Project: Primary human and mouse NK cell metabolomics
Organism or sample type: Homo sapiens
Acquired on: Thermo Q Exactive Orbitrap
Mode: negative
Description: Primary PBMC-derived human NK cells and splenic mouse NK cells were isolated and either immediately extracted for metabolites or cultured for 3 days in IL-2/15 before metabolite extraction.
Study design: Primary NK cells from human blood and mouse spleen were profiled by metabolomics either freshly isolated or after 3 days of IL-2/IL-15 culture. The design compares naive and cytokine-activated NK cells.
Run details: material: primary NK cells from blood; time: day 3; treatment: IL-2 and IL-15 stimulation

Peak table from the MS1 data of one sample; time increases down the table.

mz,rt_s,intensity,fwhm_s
269.957,930,6.5e4,20
244.962,930,5.9e4,14
156.953,930,5.6e4,17
182.987,930,5.6e4,24
183.023,930,5.4e4,24
286.889,930,5.2e4,20
376.941,930,5.2e4,17
816.230,930,5.1e4,27
122.974,930,4.4e4,20
220.917,930,4.2e4,24
869.212,930,4.1e4,24
79.862,930,3.6e4,20
109.940,930,3.4e4,31
103.410,930,3.4e4,23
204.969,933,2.3e5,20
270.941,933,2.3e5,20
227.946,933,2.3e5,17
326.916,933,2.3e5,17
165.972,933,2.1e5,14
908.698,933,2.0e5,31
465.853,933,1.8e5,17
256.925,933,1.7e5,20
310.933,933,1.7e5,20
392.887,933,1.5e5,17
74.995,933,1.4e5,20
362.889,933,1.4e5,14
134.971,933,1.3e5,20
190.953,933,1.3e5,20
484.847,933,1.3e5,17
295.404,933,1.2e5,20
91.637,933,1.2e5,20
416.897,933,1.2e5,20
183.982,933,1.1e5,14
271.936,933,1.1e5,14
161.974,933,1.1e5,17
701.777,933,1.1e5,24
147.961,933,9.8e4,20
255.941,933,8.5e4,17
845.218,933,8.5e4,27
686.272,933,8.1e4,31
